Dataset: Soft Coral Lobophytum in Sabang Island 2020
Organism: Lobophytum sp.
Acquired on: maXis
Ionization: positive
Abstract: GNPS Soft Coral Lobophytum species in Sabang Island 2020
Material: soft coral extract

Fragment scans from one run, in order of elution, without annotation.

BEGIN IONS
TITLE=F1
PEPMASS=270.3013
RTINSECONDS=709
83.0522 3
102.0964 6
124.0589 4
128.1173 2
186.2000 32
187.2044 6
195.0686 2
226.2353 21
227.2399 4
230.1143 2
268.2469 5
270.3005 100
END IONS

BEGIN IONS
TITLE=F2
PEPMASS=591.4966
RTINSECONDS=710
107.0537 2
147.0880 1
193.0625 1
209.0551 1
263.1048 1
310.2925 2
335.2454 49
336.2479 9
363.2788 5
364.2776 1
395.1658 1
456.3372 1
588.5518 11
589.3986 3
589.4803 4
591.4949 100
END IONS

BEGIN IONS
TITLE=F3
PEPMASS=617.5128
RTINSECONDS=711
333.9325 2
335.2458 3
359.2164 7
363.2755 44
364.2794 13
371.9547 4
413.9655 5
447.2274 3
455.9783 7
477.9821 6
531.4081 3
540.0078 17
558.0151 5
614.5193 5
615.4790 8
615.5784 25
617.5110 100
END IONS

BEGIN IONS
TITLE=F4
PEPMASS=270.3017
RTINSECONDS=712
97.0682 2
100.0806 3
111.0484 2
135.0922 3
142.1357 4
186.2006 38
187.2043 6
226.2361 27
227.2416 2
254.2301 3
268.2473 5
270.2997 100
END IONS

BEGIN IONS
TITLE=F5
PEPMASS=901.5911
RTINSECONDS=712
531.2345 10
532.2444 4
559.2294 10
563.2609 15
564.2625 6
590.2471 4
591.2590 100
592.2635 37
593.2659 9
622.2814 15
623.2858 56
624.2906 18
625.2919 6
869.5646 19
870.5666 10
871.5708 4
899.6798 5
901.5884 41
END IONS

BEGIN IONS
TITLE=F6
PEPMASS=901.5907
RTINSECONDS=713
531.2349 9
559.2325 12
560.2354 5
563.2637 19
564.2657 5
590.2535 4
591.2596 100
592.2635 38
593.2666 8
607.2534 4
622.2798 14
623.2850 50
624.2897 22
625.2849 5
869.5601 14
870.5649 9
871.5725 4
901.5884 42
END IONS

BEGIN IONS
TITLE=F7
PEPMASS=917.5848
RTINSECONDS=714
309.2641 7
537.2230 6
579.2568 23
580.2625 14
591.2521 7
607.2621 9
621.2717 47
622.2756 20
625.2133 7
638.2724 12
639.2835 56
640.2835 25
885.5526 10
886.5572 6
899.5822 16
900.5807 10
901.5828 6
917.5850 100
END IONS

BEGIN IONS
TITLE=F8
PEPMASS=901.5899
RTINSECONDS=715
515.2423 3
531.2414 11
532.2404 5
559.2310 11
560.2354 5
563.2603 17
564.2689 8
591.2585 100
592.2614 38
593.2655 8
607.2580 3
622.2760 12
623.2863 55
624.2869 21
625.2922 5
869.5645 15
870.5708 10
901.5889 40
END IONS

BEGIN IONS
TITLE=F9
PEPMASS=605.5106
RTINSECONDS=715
123.0918 2
237.0901 2
239.0670 1
276.2537 12
277.2625 4
295.2656 2
309.1197 2
312.3116 3
347.2524 1
349.2610 33
350.2625 5
352.3820 2
408.3667 1
588.5798 2
602.5375 1
603.4020 7
603.4966 4
605.5103 100
END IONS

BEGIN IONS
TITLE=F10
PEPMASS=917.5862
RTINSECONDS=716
309.2651 6
565.2340 8
579.2593 38
580.2617 17
606.2437 6
607.2562 18
621.2707 16
622.2713 7
625.2168 11
638.2758 9
639.2830 78
640.2865 33
641.2809 7
645.2728 7
799.5618 8
885.5535 24
886.5612 14
917.5850 100
END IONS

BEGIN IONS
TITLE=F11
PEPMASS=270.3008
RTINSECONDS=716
83.0514 3
97.0316 3
102.0968 6
114.0954 3
172.1475 3
184.1821 4
186.1991 36
187.2038 4
226.2341 17
227.2373 5
230.1276 5
254.2310 5
268.2503 9
270.3007 100
END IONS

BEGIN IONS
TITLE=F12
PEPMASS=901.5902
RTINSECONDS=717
531.2372 11
532.2388 3
559.2323 10
560.2366 4
563.2653 16
564.2689 8
590.2485 3
591.2590 100
592.2621 43
593.2665 10
622.2789 14
623.2855 50
624.2899 22
625.2873 6
869.5597 14
870.5659 11
871.5648 3
901.5876 43
END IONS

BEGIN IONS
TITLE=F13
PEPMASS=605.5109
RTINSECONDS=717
260.2290 1
276.2537 5
277.2551 2
291.1493 2
296.3214 3
312.3162 4
347.2539 2
349.2617 27
350.2663 5
353.3808 1
393.2234 1
588.5690 2
602.5923 2
603.4038 8
603.4871 4
605.5097 100
END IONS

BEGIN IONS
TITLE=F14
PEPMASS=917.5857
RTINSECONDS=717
503.2382 7
521.2495 8
552.2706 17
565.2400 10
579.2605 42
580.2701 15
581.2668 9
607.2530 20
608.2555 7
621.2634 9
625.2248 18
639.2795 74
640.2850 41
645.2657 8
885.5518 24
886.5634 19
887.5605 11
917.5848 100
END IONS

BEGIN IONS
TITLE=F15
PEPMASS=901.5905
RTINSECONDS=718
531.2359 13
532.2389 4
559.2338 12
560.2344 4
563.2641 19
564.2684 8
590.2552 4
591.2602 100
592.2625 43
593.2643 9
622.2792 14
623.2864 51
624.2895 21
625.2914 5
869.5601 13
870.5651 10
871.5678 3
901.5890 44
END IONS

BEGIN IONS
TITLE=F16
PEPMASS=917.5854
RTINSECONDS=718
552.2714 12
565.2405 13
579.2587 36
580.2642 18
581.2659 7
606.2520 8
607.2554 21
608.2557 9
625.2211 19
639.2811 76
640.2835 37
641.2851 9
645.2695 10
799.5544 8
885.5564 27
886.5671 17
887.5596 8
917.5842 100
END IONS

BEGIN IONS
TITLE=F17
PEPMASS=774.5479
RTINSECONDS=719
104.0759 34
120.9365 23
132.0759 12
145.9728 9
163.9844 70
184.0516 15
307.2868 16
445.2662 9
463.2181 22
464.2260 12
611.5405 17
633.5264 25
634.5260 24
717.5412 8
731.5020 96
732.5029 51
771.6300 15
772.5781 100
END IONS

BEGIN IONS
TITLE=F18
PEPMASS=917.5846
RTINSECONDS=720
552.2734 13
565.2416 17
579.2573 46
580.2623 23
606.2549 9
607.2564 25
608.2540 8
625.2193 19
626.2225 10
639.2845 74
640.2860 29
641.2890 9
643.2357 7
645.2679 10
799.5565 8
885.5577 30
886.5605 23
917.5815 100
END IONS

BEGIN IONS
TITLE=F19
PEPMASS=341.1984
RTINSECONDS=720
179.0483 6
197.0602 7
209.0557 6
263.1107 6
296.3190 6
339.1832 42
341.2007 100
END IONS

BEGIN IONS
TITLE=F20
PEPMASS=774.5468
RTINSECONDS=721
104.0768 37
107.0543 6
120.9368 18
163.9853 60
176.9737 8
184.0519 8
307.2885 25
463.2137 31
464.2230 8
611.5388 15
633.5189 27
634.5215 15
717.5336 6
731.5006 100
732.5060 51
733.5098 7
771.6177 18
772.5748 95
END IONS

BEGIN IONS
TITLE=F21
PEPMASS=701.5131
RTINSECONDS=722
293.1228 99
294.1253 11
295.1253 3
317.1626 3
699.5357 5
701.5135 100
END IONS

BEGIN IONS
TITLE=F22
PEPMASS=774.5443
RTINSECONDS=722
104.0760 26
120.9388 23
132.0765 13
145.9728 11
163.9855 63
184.0500 12
307.2863 14
463.2188 19
464.2211 11
611.5418 13
633.5226 37
634.5302 18
731.4994 100
732.5046 46
733.5076 12
771.6169 9
772.5759 67
774.5507 85
END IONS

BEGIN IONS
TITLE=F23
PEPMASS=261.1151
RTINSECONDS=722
67.0178 5
81.0364 6
91.0219 16
93.0367 5
105.0126 5
105.0380 16
107.0550 11
109.0750 9
119.0581 13
121.0713 12
133.0766 10
135.0953 7
146.0828 5
147.0911 5
161.1108 11
189.0685 7
259.0985 5
261.1150 100
END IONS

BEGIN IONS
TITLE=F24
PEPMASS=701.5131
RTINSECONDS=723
293.1228 100
294.1261 15
295.1264 3
317.1634 3
699.5309 4
701.5135 81
END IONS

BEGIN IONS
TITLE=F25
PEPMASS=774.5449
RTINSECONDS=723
104.0770 19
120.9374 16
132.0747 8
145.9729 15
163.9851 62
184.0524 10
307.2852 23
463.2179 25
611.5366 9
612.5455 10
633.5201 54
634.5257 23
635.5316 10
731.5017 100
732.5058 65
733.5034 14
772.5768 51
774.5551 83
END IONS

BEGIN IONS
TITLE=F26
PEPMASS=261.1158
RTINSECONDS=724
79.0189 6
90.9440 7
105.0390 16
107.0547 4
109.0710 7
119.0541 4
121.0720 7
131.0585 6
133.0721 7
143.0608 5
147.0912 10
161.1083 11
261.1152 100
END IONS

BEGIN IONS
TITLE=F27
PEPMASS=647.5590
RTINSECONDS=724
84.9959 3
165.1027 1
207.0729 1
226.9321 1
311.1370 1
317.2425 1
329.1516 1
363.2776 39
364.2144 1
364.2803 11
365.2830 1
502.4936 1
589.4283 1
627.5633 1
645.5319 2
647.5583 100
END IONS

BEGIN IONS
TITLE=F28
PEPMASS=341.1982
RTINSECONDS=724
171.0911 5
179.0435 6
284.1420 6
297.3228 8
339.1830 48
341.1992 100
END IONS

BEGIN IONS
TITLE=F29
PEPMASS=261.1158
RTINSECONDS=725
81.0360 8
93.0366 5
95.0522 7
105.0372 4
107.0553 10
109.0763 4
119.0572 6
123.0886 8
132.9616 5
133.0742 12
135.0898 4
147.0890 6
149.0347 5
161.1093 11
175.1378 4
189.0676 4
261.1152 100
END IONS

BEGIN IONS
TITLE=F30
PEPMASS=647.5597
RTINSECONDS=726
84.9960 3
135.0533 1
226.9332 1
237.0969 2
264.2540 2
265.2546 1
280.2550 1
363.2788 41
364.2794 14
365.2853 2
395.1753 4
428.3754 1
502.4901 2
520.5013 2
589.4399 2
645.4886 1
645.5394 3
647.5581 100
END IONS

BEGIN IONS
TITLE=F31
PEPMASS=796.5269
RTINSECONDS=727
104.0762 5
124.9712 1
132.0750 2
142.9241 1
167.9575 10
184.0518 34
185.0555 1
185.9700 4
349.1986 2
735.4818 2
735.5335 1
737.4987 2
739.5076 1
753.4847 4
754.4956 1
793.6645 2
794.6176 2
796.5274 100
END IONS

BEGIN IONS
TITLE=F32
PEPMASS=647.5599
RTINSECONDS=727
84.9942 2
121.0009 1
123.0893 2
167.9547 1
181.0634 1
264.2557 7
363.2271 1
363.2791 42
364.2808 7
395.1732 4
501.4882 2
502.4963 8
503.5020 3
520.5085 9
521.5077 3
627.5161 1
645.5415 3
647.5589 100
END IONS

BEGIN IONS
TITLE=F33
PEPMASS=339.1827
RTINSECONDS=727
124.0558 6
135.0530 7
209.0582 7
273.1258 6
279.1427 11
282.1306 7
296.3177 17
337.1541 14
339.1824 100
END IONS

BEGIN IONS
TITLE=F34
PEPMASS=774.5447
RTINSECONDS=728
120.9374 32
145.9732 9
163.9848 65
176.9699 7
184.0523 12
307.2878 23
445.2627 6
463.2165 26
464.2196 7
611.5396 9
612.5424 8
633.5224 39
634.5228 20
731.5006 100
732.5029 52
733.5103 10
772.5809 11
774.5442 94
END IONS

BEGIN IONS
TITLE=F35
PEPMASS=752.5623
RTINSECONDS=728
95.0540 3
107.0551 4
119.0569 5
121.0726 4
129.0278 3
133.0746 4
203.1602 12
269.2135 6
294.3028 8
307.2876 12
330.2693 4
349.1890 6
361.2643 100
362.2672 25
392.2838 28
393.2881 7
611.5367 10
612.5400 5
END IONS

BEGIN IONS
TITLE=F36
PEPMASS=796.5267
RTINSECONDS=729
104.0759 9
132.0753 3
167.9569 12
184.0519 63
185.0544 3
185.9689 6
226.0040 1
361.2659 4
753.4838 3
794.5997 2
794.6439 1
796.5268 100
END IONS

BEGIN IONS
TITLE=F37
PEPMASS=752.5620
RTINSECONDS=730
95.0535 5
119.0572 5
121.0726 8
129.0271 5
133.0747 4
135.0905 4
203.1593 11
269.2128 6
294.3026 9
307.2876 13
330.2685 4
349.1903 4
361.2644 100
362.2679 26
392.2849 29
393.2856 6
611.5388 11
612.5401 5
END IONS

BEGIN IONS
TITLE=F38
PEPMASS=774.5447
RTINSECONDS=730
104.0770 8
120.9380 30
145.9723 11
163.9848 62
184.0517 32
307.2864 19
445.2649 6
463.2178 26
464.2227 6
611.5391 12
633.5213 36
634.5252 15
651.5314 6
731.5010 100
732.5036 54
733.5106 11
772.5768 11
774.5432 99
END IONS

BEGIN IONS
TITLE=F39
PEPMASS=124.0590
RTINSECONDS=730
64.8906 4
83.0260 31
106.0337 5
107.0294 23
122.0577 8
124.0597 100
END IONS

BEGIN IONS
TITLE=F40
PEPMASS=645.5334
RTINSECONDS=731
262.2383 24
263.2418 5
264.2536 77
265.2568 15
280.2498 31
281.2534 7
500.4800 37
501.4839 11
502.4950 94
503.4976 37
504.5020 5
518.4897 38
519.4944 12
520.5053 100
521.5085 38
522.5154 8
627.5200 5
642.5599 5
END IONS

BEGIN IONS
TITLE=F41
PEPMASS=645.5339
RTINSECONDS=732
95.0531 4
256.2502 4
262.2379 30
264.2539 76
265.2556 13
280.2494 30
281.2528 9
500.4789 39
501.4814 14
502.4946 96
503.4988 34
504.4988 5
518.4887 38
519.4946 14
520.5057 100
521.5091 39
522.5144 7
627.5216 4
END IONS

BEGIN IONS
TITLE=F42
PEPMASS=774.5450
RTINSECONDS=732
120.9380 26
145.9724 11
158.9412 9
163.9851 74
184.0518 41
226.9335 43
307.2875 20
362.9165 12
430.9055 9
463.2161 27
633.5211 48
634.5239 23
651.5348 8
731.5022 99
732.5059 56
733.5085 13
772.5723 7
774.5438 100
END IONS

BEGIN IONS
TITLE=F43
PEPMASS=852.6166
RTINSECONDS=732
85.0678 5
113.1039 4
158.9408 8
183.1874 4
184.0503 16
200.9346 5
226.9343 23
243.9243 4
310.9144 5
362.9192 8
378.9088 4
428.3104 9
446.8942 3
447.8997 4
546.2576 5
667.6032 100
668.6084 50
669.6052 12
END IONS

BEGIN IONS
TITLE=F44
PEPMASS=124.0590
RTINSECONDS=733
79.0247 4
83.0274 37
106.0353 4
107.0308 12
116.9455 4
124.0591 100
END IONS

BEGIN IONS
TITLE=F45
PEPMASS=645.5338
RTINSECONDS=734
256.2480 8
262.2378 39
263.2429 9
264.2542 77
265.2578 15
280.2501 41
281.2537 9
500.4802 54
501.4832 23
502.4943 88
503.4983 40
504.5029 6
518.4905 58
519.4941 22
520.5058 100
521.5101 36
522.5152 8
627.5220 5
END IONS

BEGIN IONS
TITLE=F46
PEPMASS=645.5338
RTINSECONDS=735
121.0726 6
256.2484 6
262.2387 43
263.2414 9
264.2535 79
265.2580 17
280.2493 45
281.2541 11
500.4798 58
501.4822 22
502.4942 100
503.4980 37
518.4899 60
519.4935 20
520.5056 95
521.5098 37
522.5141 10
627.5259 5
END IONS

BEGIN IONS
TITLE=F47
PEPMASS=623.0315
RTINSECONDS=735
269.9236 4
289.9280 4
331.9446 10
351.9496 6
393.9614 17
413.9716 11
415.9652 11
455.9833 13
457.9778 6
475.9897 17
477.9858 30
478.9887 4
540.0049 82
541.0079 11
558.0143 26
623.0317 100
END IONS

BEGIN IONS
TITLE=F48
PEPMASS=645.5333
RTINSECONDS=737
97.0698 6
256.2496 7
262.2378 48
263.2419 11
264.2533 72
265.2583 17
280.2497 40
281.2533 7
500.4797 69
501.4821 28
502.4941 100
503.4984 36
504.5048 6
518.4896 69
519.4957 25
520.5053 98
521.5102 34
522.5143 7
END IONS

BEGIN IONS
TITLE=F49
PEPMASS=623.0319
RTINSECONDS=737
287.9348 4
289.9313 6
331.9436 9
351.9485 5
373.9591 4
393.9630 20
395.9610 4
413.9703 12
415.9648 11
455.9821 16
457.9793 5
475.9898 21
477.9844 30
478.9829 4
540.0036 78
541.0068 13
558.0140 27
623.0320 100
END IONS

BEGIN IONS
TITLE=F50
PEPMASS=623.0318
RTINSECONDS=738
289.9300 6
290.9129 4
331.9427 11
351.9516 8
353.9456 4
393.9632 16
413.9705 11
415.9660 10
455.9819 14
457.9799 5
475.9893 17
477.9847 27
478.9848 4
540.0043 76
541.0076 10
558.0146 24
623.0315 100
END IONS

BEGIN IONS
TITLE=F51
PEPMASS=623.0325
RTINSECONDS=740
289.9306 5
331.9431 9
351.9510 5
393.9640 15
413.9708 9
415.9666 10
455.9830 14
457.9781 4
475.9899 15
477.9848 26
540.0036 77
541.0071 8
558.0146 25
623.0318 100
END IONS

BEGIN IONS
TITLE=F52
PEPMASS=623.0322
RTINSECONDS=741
125.9641 4
289.9317 6
331.9449 10
351.9487 7
393.9629 24
395.9584 4
413.9705 12
415.9655 12
455.9820 18
457.9778 6
475.9901 19
477.9847 34
478.9842 4
540.0040 92
541.0060 10
558.0148 28
559.0151 4
623.0317 100
END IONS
